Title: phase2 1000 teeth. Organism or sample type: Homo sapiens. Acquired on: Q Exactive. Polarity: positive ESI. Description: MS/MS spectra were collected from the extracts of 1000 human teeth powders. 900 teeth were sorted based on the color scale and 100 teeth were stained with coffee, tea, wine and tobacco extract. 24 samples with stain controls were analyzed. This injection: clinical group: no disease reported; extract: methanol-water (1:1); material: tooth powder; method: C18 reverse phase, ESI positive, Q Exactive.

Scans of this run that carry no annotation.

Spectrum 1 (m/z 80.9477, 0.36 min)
m/z 80.948=100; 79.054=5.

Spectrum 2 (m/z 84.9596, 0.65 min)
m/z 85.084=3; 85.076=9; 85.065=7; 85.047=6; 85.040=10; 85.028=7; 84.960=100.

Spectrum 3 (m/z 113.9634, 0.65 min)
m/z 113.963=35; 108.958=24; 97.028=2; 96.080=4; 96.044=3; 91.057=11; 90.948=100; 86.060=35; 79.054=2.

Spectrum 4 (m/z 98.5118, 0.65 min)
m/z 96.009=9; 90.948=14; 87.004=100; 81.070=2; 81.034=14; 77.999=11.

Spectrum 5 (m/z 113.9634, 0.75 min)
m/z 113.963=38; 108.958=25; 96.080=2; 91.057=10; 90.948=100; 86.060=15; 79.054=3.

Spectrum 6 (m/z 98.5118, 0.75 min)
m/z 96.009=7; 90.948=13; 87.004=100; 81.070=3; 81.033=3; 77.999=7.

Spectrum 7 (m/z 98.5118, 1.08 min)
m/z 96.009=8; 90.948=14; 87.004=100; 77.999=8.

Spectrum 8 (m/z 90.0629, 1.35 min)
m/z 90.063=4; 88.023=40; 87.004=17; 79.018=100.

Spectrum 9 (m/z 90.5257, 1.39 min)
m/z 88.023=54; 79.018=100.

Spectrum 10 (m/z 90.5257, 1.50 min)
m/z 88.023=40; 79.018=100.

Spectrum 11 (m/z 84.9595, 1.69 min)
m/z 85.076=14; 85.065=4; 85.048=4; 85.040=9; 85.028=7; 84.960=100.

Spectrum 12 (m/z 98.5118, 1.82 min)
m/z 96.009=12; 90.948=16; 87.004=100; 77.999=8.

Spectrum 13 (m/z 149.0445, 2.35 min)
m/z 149.045=100; 136.000=1; 134.021=1; 133.012=2; 132.052=5; 125.961=1; 121.028=1; 107.085=1; 104.057=1; 96.995=1; 93.070=1; 93.036=11; 91.057=21; 75.026=6.

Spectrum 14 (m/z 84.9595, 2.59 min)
m/z 85.076=11; 85.065=2; 85.047=2; 85.040=8; 85.028=5; 84.960=100.

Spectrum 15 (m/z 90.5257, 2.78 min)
m/z 88.023=42; 79.018=100.

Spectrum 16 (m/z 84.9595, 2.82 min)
m/z 84.960=100; 76.938=2.

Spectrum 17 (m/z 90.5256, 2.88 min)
m/z 88.023=40; 86.030=4; 79.018=100.

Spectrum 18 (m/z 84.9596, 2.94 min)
m/z 85.076=10; 85.065=2; 85.048=6; 85.040=9; 85.028=2; 84.960=100.

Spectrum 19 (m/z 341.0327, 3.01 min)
m/z 341.033=100; 207.112=10; 198.148=2; 163.086=19; 86.096=2; 80.948=3; 78.969=1.

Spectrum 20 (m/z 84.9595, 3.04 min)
m/z 85.076=8; 85.065=9; 85.048=3; 85.040=12; 85.028=2; 84.960=100.

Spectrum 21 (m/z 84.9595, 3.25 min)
m/z 84.960=100; 78.081=1.

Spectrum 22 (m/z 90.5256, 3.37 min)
m/z 88.023=28; 79.018=100.

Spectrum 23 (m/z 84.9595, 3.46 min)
m/z 85.076=10; 85.047=2; 85.040=10; 85.028=2; 84.960=100.

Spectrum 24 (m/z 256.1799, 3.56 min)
m/z 250.960=6; 250.939=48; 238.252=10; 232.928=100; 222.943=12; 221.153=8; 215.123=10; 214.917=11; 204.933=32; 194.949=6; 186.923=8; 176.938=30; 158.927=31; 123.118=7; 121.982=5; 102.970=7; 84.960=33; 81.070=11.

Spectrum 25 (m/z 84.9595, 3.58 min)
m/z 85.076=21; 85.065=3; 85.048=4; 85.040=13; 85.028=3; 84.960=100.

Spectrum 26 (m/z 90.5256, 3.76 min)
m/z 88.023=18; 79.018=100.

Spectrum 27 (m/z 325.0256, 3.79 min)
m/z 325.024=11; 320.048=2; 317.018=10; 315.041=48; 302.058=9; 299.010=18; 297.031=100; 293.138=2; 279.021=8; 221.118=2; 167.005=11; 165.054=3; 148.994=6.

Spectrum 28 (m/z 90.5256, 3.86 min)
m/z 88.023=40; 79.018=100.

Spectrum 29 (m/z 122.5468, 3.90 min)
m/z 95.049=4; 91.054=4; 88.023=40; 79.018=100.

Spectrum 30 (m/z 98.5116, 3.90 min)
m/z 96.009=8; 90.948=24; 87.004=100; 81.070=5; 81.045=8; 77.999=4; 77.019=4.

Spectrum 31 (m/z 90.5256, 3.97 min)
m/z 79.018=100; 78.986=16.

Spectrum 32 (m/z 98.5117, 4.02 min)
m/z 96.009=7; 90.947=26; 87.004=100; 82.029=5; 81.045=9; 81.016=5.

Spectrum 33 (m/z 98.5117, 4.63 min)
m/z 96.009=8; 90.948=26; 87.004=100; 81.045=18; 77.998=5.

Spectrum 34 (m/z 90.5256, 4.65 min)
m/z 88.023=88; 79.018=100.

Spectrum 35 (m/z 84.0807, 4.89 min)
m/z 84.081=34; 84.044=100.

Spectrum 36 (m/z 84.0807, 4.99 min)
m/z 84.081=37; 84.044=100; 83.621=2.

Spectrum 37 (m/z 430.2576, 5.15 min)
m/z 360.028=36; 359.028=10; 343.997=4; 325.986=2; 251.127=20; 225.043=3; 168.055=5; 167.055=13; 149.045=4; 133.065=100; 119.086=7; 92.057=2; 91.057=23.

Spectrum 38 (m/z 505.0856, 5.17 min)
m/z 489.055=4; 418.995=100; 402.964=12; 400.983=8; 344.975=2; 299.060=3; 167.055=31; 149.045=12; 91.057=42.

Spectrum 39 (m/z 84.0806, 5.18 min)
m/z 84.081=100; 76.910=5.

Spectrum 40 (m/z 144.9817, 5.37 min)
m/z 144.982=7; 121.966=100; 103.955=13; 100.112=11; 81.014=4.

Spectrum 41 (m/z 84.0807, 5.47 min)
m/z 84.081=45; 84.056=13; 84.044=100; 83.188=3.

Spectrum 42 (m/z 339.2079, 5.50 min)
m/z 339.209=9; 300.061=54; 299.061=7; 284.029=7; 283.145=100; 282.050=4; 227.083=65; 171.116=2; 133.065=3.

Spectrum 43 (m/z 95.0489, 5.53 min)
m/z 95.049=100; 93.070=2.

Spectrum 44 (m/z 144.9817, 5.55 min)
m/z 144.982=6; 121.966=100; 103.955=15; 100.112=10.

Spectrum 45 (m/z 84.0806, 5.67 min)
m/z 84.081=61; 84.055=21; 84.044=100.

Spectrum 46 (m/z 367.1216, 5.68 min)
m/z 249.127=5; 248.119=4; 247.111=10; 229.101=4; 219.117=90; 217.018=100; 204.092=8; 181.041=9; 153.046=12; 146.072=3; 145.064=4; 121.065=3; 117.070=4; 91.054=10.

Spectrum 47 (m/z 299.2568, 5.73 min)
m/z 299.260=68; 263.236=35; 253.252=19; 245.226=33; 175.148=22; 163.148=20; 161.132=26; 149.133=25; 147.117=23; 135.117=23; 133.101=24; 123.117=33; 121.101=22; 113.096=29; 111.117=50; 109.101=53; 99.080=57; 97.101=99; 95.085=83; 85.101=41; 83.086=100; 81.070=67.

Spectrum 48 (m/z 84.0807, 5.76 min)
m/z 84.081=61; 84.056=18; 84.044=100.

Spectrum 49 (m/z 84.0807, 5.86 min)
m/z 84.081=67; 84.056=22; 84.044=100.

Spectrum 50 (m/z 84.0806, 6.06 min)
m/z 84.081=66; 84.064=13; 84.056=21; 84.044=100.

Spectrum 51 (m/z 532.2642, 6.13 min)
m/z 532.263=36; 487.296=35; 431.234=50; 375.171=100; 319.109=38; 263.046=17.

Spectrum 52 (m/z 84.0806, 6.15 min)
m/z 84.081=61; 84.064=16; 84.056=19; 84.044=100.

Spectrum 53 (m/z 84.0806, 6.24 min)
m/z 84.081=86; 84.055=32; 84.044=100.

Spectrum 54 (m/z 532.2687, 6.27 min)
m/z 532.263=27; 487.296=32; 431.234=46; 375.171=100; 319.109=42; 263.046=20.

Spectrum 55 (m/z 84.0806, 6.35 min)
m/z 84.081=81; 84.064=20; 84.056=26; 84.044=100.

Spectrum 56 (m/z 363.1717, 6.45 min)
m/z 363.172=100; 321.126=2; 278.118=2; 236.073=5; 235.069=2; 186.057=1; 185.054=2; 158.964=2; 146.026=2; 145.022=4; 134.104=2; 133.101=1; 109.065=2; 106.073=29; 105.070=48; 90.976=3; 79.054=1.

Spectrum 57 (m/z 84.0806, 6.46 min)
m/z 84.081=100; 80.238=4.

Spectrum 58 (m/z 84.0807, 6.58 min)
m/z 84.081=100; 80.253=4.

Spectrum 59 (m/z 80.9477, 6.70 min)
m/z 80.948=100; 79.054=12.

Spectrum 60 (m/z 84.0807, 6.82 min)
m/z 84.081=100; 84.063=29; 84.056=40; 84.044=57.
